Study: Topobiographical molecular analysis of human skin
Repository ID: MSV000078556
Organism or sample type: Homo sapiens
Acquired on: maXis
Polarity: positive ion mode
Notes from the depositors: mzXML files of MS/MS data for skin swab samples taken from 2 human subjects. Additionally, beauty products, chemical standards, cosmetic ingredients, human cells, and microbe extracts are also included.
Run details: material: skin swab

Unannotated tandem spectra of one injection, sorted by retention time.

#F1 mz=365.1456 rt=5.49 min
91.057|25
135.116|28
149.131|27
166.033|27
177.029|33
187.097|29
195.137|26
207.100|33
243.097|46
267.162|26
295.077|30
307.191|27
331.187|26
341.130|100
343.122|26
347.235|26
359.132|36
363.246|40

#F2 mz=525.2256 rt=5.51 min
121.099|100
125.060|62
139.074|60
154.101|62
167.103|62
184.017|60
191.127|72
197.150|62
217.145|60
231.135|62
319.129|67
348.149|70
389.265|67
409.694|62
493.338|100
498.194|62
509.358|92
523.326|70

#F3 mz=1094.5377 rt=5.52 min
117.069|77
131.084|50
183.115|58
193.101|69
219.116|48
243.116|51
245.137|47
273.177|46
357.221|85
417.243|52
657.337|47
679.303|66
799.340|68
957.429|100
958.435|56
959.434|68
980.425|46
1017.457|80

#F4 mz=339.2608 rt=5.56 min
337.104|100
337.235|12

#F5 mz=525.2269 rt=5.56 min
91.052|70
105.031|100
117.073|47
119.083|77
130.102|49
139.111|43
221.159|49
223.127|49
226.162|47
261.116|51
297.188|49
339.258|49
475.752|45
489.351|74
491.301|60
501.288|53
507.386|45
523.316|75

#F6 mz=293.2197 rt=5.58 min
93.068|13
95.050|17
123.115|13
149.092|12
153.092|10
163.109|17
163.152|14
187.113|14
193.122|13
215.178|10
223.133|100
224.129|11
249.183|13
257.191|10
275.200|18
276.197|16
277.217|16
291.190|24

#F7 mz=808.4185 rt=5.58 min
109.067|21
129.068|23
146.104|21
167.084|21
180.091|20
185.130|23
187.151|21
195.113|27
209.131|27
251.176|62
311.197|34
371.220|47
431.240|62
491.264|22
551.288|28
671.321|26
731.351|100
732.350|23

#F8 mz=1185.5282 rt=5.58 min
131.082|32
221.127|31
251.144|35
443.256|65
444.263|41
563.296|60
705.323|33
765.342|78
825.363|86
885.384|58
945.403|100
1005.428|37
1006.419|48
1065.450|82
1066.449|83
1067.456|35
1125.475|55
1181.549|49

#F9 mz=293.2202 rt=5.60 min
95.051|21
95.084|12
113.095|15
131.084|19
151.111|100
152.113|21
161.131|14
177.128|36
179.104|21
187.116|17
223.130|45
229.193|15
232.161|13
257.182|19
258.190|13
259.034|13
275.199|78
291.191|36

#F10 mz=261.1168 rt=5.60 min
99.040|23
100.959|24
115.040|25
125.097|63
134.940|24
153.090|24
171.133|38
179.187|23
199.133|69
200.138|42
211.065|26
217.144|100
218.140|25
225.144|24
231.054|24
243.196|26
259.091|32
259.211|27

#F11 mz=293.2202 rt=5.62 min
95.049|28
95.089|31
117.003|23
141.087|24
142.908|24
143.141|23
149.093|26
151.110|100
151.149|24
152.117|25
167.098|24
169.101|36
177.125|72
200.166|26
219.163|26
275.204|39
276.201|26
291.191|60

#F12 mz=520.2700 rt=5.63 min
105.033|30
117.091|57
118.094|7
149.024|14
163.026|6
163.076|100
164.078|9
207.064|9
221.116|37
239.126|11
265.103|10
293.208|8
323.148|15
362.137|9
427.173|7
498.489|9
503.234|7
517.309|6

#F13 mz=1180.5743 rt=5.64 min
131.086|46
210.139|50
219.119|45
232.124|42
329.182|49
383.237|41
443.259|51
503.280|61
504.273|40
563.297|39
705.322|39
765.354|51
825.372|42
885.380|100
945.403|71
1005.431|59
1065.442|55
1125.472|46

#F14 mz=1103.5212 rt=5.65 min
129.068|58
133.099|37
181.102|25
204.095|25
209.137|25
210.136|32
234.138|25
287.188|25
373.208|26
421.270|25
743.362|41
800.347|25
983.431|29
1043.463|38
1044.457|31
1099.456|86
1100.468|100
1101.462|61

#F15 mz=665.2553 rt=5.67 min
123.078|9
126.058|6
189.085|6
239.074|6
274.214|6
293.137|6
321.129|6
337.104|46
338.107|11
351.119|100
352.124|30
353.132|6
365.129|7
441.434|7
489.235|6
548.261|6
630.438|6
663.407|7

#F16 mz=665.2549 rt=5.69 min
105.033|4
147.115|6
215.140|6
223.146|6
225.168|6
255.949|5
260.081|5
320.153|5
337.105|74
338.106|17
338.676|5
351.120|100
352.122|17
362.201|5
362.260|5
450.301|5
507.738|5
646.345|7

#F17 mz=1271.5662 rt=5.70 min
131.083|22
530.296|26
589.307|47
851.384|38
911.403|37
971.421|47
1031.447|44
1091.466|24
1092.471|47
1093.478|23
1151.487|100
1152.493|58
1153.494|44
1211.505|71
1212.501|43
1213.525|29
1267.561|22
1269.552|24

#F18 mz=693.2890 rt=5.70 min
119.050|7
133.065|8
181.081|6
203.183|6
215.155|6
261.112|8
319.990|6
323.181|6
348.212|7
351.120|73
352.123|12
354.127|6
365.137|100
365.222|8
366.142|27
367.146|6
367.236|7
489.276|6

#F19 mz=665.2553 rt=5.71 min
105.070|4
149.064|5
251.127|4
278.070|4
337.105|100
338.109|15
351.121|71
352.123|21
353.079|4
353.121|5
448.084|4
491.714|4
644.569|7
663.278|6

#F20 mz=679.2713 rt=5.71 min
123.045|6
163.080|5
205.125|7
303.189|5
321.175|5
335.188|7
337.104|36
338.106|16
351.120|100
352.123|28
354.099|5
365.136|64
365.236|6
366.140|20
367.148|6
453.196|5
489.336|5
647.262|5

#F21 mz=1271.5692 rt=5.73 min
131.087|27
226.126|26
470.270|26
529.289|31
791.359|27
911.412|42
971.428|38
1031.444|70
1091.467|93
1092.467|58
1151.491|100
1152.491|73
1153.489|48
1211.513|80
1212.519|53
1267.573|27
1268.571|42
1269.579|29

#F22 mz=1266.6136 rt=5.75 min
117.069|31
141.068|41
331.205|34
351.219|31
469.278|54
487.274|35
529.290|39
710.356|31
911.410|73
971.418|49
972.421|39
1031.443|47
1091.464|59
1092.472|39
1151.498|91
1152.478|43
1211.515|100
1212.512|39

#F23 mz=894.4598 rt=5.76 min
105.070|20
135.081|19
143.089|30
157.099|16
163.111|19
179.090|19
183.113|29
221.132|18
277.195|34
337.218|16
457.257|22
517.282|29
577.298|22
757.357|26
817.386|100
818.390|35
819.398|20
849.837|18

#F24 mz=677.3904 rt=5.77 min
160.993|7
163.073|11
251.142|9
260.174|7
272.295|9
283.116|8
335.212|9
337.105|54
338.112|8
343.145|7
365.134|100
365.264|7
366.148|19
414.704|9
419.879|8
439.717|8
563.365|8
675.404|10

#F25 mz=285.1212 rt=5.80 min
105.034|34
163.075|100
164.079|13

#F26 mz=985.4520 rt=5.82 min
117.069|57
131.085|40
141.068|42
143.083|76
171.117|54
184.128|60
185.136|45
187.108|42
207.117|55
211.145|43
215.140|36
303.216|46
322.227|43
527.286|45
625.299|100
626.308|47
981.471|51
982.479|39

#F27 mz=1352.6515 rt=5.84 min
179.088|29
251.152|28
257.148|29
271.148|30
495.289|31
555.305|55
615.343|44
675.351|71
735.374|31
1057.463|48
1117.482|44
1118.476|28
1177.502|55
1178.512|71
1237.522|100
1238.544|38
1297.540|64
1298.554|44

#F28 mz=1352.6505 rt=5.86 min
157.104|32
171.124|29
221.131|28
227.142|31
237.136|39
245.132|34
283.146|28
373.216|31
555.304|47
675.370|32
796.393|29
997.466|50
1117.481|61
1177.494|55
1237.527|100
1238.523|36
1239.539|35
1297.551|69

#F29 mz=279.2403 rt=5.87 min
95.086|72
109.100|61
121.100|37
123.117|66
124.121|39
135.116|64
137.134|100
149.132|48
151.146|41
173.132|37
177.129|31
191.143|31
195.139|83
209.152|37
223.167|61
243.214|47
261.216|34
277.212|88

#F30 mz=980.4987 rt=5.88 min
117.070|49
119.087|27
137.097|31
145.101|28
205.100|29
207.116|34
247.147|34
249.156|32
261.166|27
294.177|31
303.212|55
483.274|27
543.300|26
603.308|27
625.294|31
903.423|100
904.411|37
935.375|28

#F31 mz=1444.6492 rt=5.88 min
129.074|29
183.131|34
351.202|30
903.405|29
1144.508|37
1200.552|29
1263.537|36
1264.570|43
1297.576|47
1323.554|100
1324.565|47
1325.566|60
1383.574|71
1384.582|72
1386.589|48
1440.657|66
1441.621|31
1442.899|33

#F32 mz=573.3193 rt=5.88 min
139.081|10
261.109|22
313.273|32
314.280|20
323.260|10
335.183|12
337.103|100
337.195|15
338.112|16
365.136|35
366.131|13
393.233|15
420.739|12
482.219|12
537.339|11
555.297|14
556.301|13
573.312|19

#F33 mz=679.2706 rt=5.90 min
179.003|4
226.126|5
317.178|6
321.182|5
335.187|7
337.104|100
337.197|10
338.108|26
339.111|7
365.134|76
366.138|15
677.334|13

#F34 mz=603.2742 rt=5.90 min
259.099|6
261.109|93
262.112|23
365.135|100
366.141|26
601.336|4

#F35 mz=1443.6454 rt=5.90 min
153.071|42
239.148|29
301.205|23
350.187|27
411.238|23
521.309|37
702.372|25
963.438|23
1203.514|48
1204.507|25
1205.501|24
1263.544|30
1264.542|39
1323.568|54
1324.568|61
1383.569|100
1384.578|93
1385.592|40

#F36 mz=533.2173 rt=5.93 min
105.033|15
163.075|10
362.127|100
363.129|9
503.139|19
504.140|12
531.366|5

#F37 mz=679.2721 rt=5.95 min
335.183|5
337.104|100
338.107|22
339.112|6
365.135|62
366.141|20
367.144|5

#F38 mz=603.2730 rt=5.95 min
124.998|5
125.100|6
145.097|6
175.153|6
261.111|87
262.111|16
282.174|6
293.212|9
295.229|6
327.150|6
337.104|6
363.182|6
365.052|6
365.136|100
366.136|20
458.741|6
600.315|8
601.360|7

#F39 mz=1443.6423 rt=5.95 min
205.103|26
232.122|25
581.333|26
761.393|26
821.409|26
1203.538|26
1263.539|29
1264.545|27
1323.568|59
1324.561|69
1325.560|31
1383.580|100
1384.584|57
1385.594|55
1438.635|29
1439.656|34
1441.609|27
1441.672|26

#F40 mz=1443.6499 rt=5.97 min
461.307|20
961.419|18
963.421|22
1023.467|18
1083.473|19
1263.544|23
1264.551|35
1323.548|52
1324.562|51
1325.580|23
1383.581|100
1384.589|58
1385.611|43
1386.598|19
1438.625|38
1439.653|50
1440.648|23
1441.654|25

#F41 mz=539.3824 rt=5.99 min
121.065|43
125.060|14
165.089|16
221.138|21
233.193|39
277.216|16
474.787|23
475.295|22
477.271|32
480.478|20
495.262|20
521.341|15
529.801|14
530.859|100
531.348|31
531.858|26
533.328|41
533.828|19

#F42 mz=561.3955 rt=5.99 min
107.046|27
121.068|62
133.084|76
189.170|28
233.187|46
261.117|31
267.203|27
277.216|43
347.217|29
407.205|34
495.243|38
497.297|41
519.304|36
552.866|100
553.361|82
555.349|28
558.314|33
559.461|39

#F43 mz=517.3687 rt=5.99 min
121.065|25
133.087|22
147.082|20
165.089|13
177.112|14
233.189|24
277.215|20
407.204|14
453.776|14
455.752|20
508.839|100
509.338|84
509.847|14
510.343|17
511.316|51
511.818|20
512.319|13
515.376|16

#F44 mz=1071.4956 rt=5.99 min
143.083|46
193.126|53
231.114|71
329.231|53
330.229|59
389.249|70
390.252|58
450.254|44
509.288|87
531.260|54
651.313|58
771.356|51
831.372|79
891.400|54
951.416|52
990.454|44
1067.506|100
1068.514|76

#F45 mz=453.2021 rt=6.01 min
105.030|28
133.086|100
144.077|40
155.098|28
165.091|56
166.089|28
177.114|57
188.104|32
210.117|32
221.132|25
274.128|20
277.216|30
295.069|23
303.227|23
353.215|21
387.234|44
389.211|24
451.312|27

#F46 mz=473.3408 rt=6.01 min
118.076|14
149.097|15
177.110|13
213.083|11
214.118|13
261.108|25
317.703|16
408.747|31
409.252|17
411.228|22
411.730|15
453.285|13
464.811|100
465.313|68
465.825|13
467.288|43
467.791|38
471.313|16

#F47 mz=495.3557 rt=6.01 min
124.079|15
130.079|20
133.087|38
159.116|22
221.153|17
233.192|23
261.117|32
337.108|20
407.205|17
430.753|22
430.803|16
477.301|21
486.826|100
487.324|37
487.838|41
489.302|82
489.820|21
493.283|24

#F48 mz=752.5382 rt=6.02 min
121.066|38
147.079|19
221.141|20
233.188|45
234.191|19
265.171|24
277.216|26
327.197|17
343.206|18
397.242|21
435.214|17
479.258|19
484.754|16
485.289|16
514.245|19
544.255|18
735.482|100
736.490|34

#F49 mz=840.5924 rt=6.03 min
115.055|44
117.077|47
119.050|58
133.086|46
149.131|46
151.038|44
157.107|47
217.166|46
227.138|59
233.187|69
277.214|66
283.153|46
355.136|47
373.712|51
443.207|44
823.531|100
823.605|54
824.537|51

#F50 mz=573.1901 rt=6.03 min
151.065|26
151.112|27
163.074|24
210.129|30
229.147|26
287.199|29
295.220|26
328.237|30
331.285|26
337.100|41
353.213|29
362.144|29
365.134|100
370.119|27
402.191|25
403.157|31
456.096|30
559.390|37

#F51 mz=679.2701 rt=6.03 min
250.132|8
319.193|17
333.174|10
335.216|15
337.105|50
337.205|38
338.112|17
352.189|10
353.192|8
362.121|12
365.136|100
366.138|16
499.247|14
502.344|10
507.266|8
675.314|9
676.322|31
677.323|12

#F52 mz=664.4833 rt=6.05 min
95.084|20
105.032|37
160.120|20
163.071|39
175.092|23
177.110|27
207.072|20
221.141|39
228.077|20
232.079|20
277.865|20
321.231|20
324.193|22
365.135|100
489.736|20
493.744|20
647.434|95
648.436|49

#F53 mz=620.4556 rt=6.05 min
105.078|27
105.094|24
119.090|34
133.087|35
161.115|21
170.111|24
177.108|20
188.096|20
195.076|20
213.138|21
277.142|26
284.704|22
290.186|20
449.217|21
491.284|33
603.412|100
604.412|70
618.372|26

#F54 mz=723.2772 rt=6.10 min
379.152|5
381.109|100
382.114|25
383.111|10

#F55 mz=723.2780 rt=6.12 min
381.109|100
382.113|22
383.109|12

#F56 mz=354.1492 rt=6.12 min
105.034|78
107.038|22
159.069|24
163.076|100
164.078|23
165.061|28
177.087|20
181.035|20
193.134|21
219.051|24
226.219|23
229.180|25
245.222|20
286.058|22
294.115|23
303.054|22
337.268|21
352.320|22

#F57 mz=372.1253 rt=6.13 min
105.033|93
106.038|20
150.981|4
163.075|100
164.077|14
191.017|7
222.998|4
293.038|5
309.093|6
370.114|75

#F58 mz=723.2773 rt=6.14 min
381.109|100
382.113|25
383.108|11

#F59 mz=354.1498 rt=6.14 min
105.034|78
145.103|33
155.104|34
162.868|28
163.075|100
164.076|42
225.114|32
226.919|36
230.108|28
239.139|26
253.096|28
262.099|25
293.121|83
309.093|26
325.096|29
335.233|26
336.236|26
341.157|33

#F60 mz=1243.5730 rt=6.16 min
381.256|34
442.285|42
501.295|30
561.321|30
763.365|57
823.390|44
883.411|59
943.418|46
1003.443|76
1063.476|39
1123.492|64
1124.509|56
1125.487|32
1183.515|100
1185.535|33
1239.592|37
1240.580|29
1241.584|35
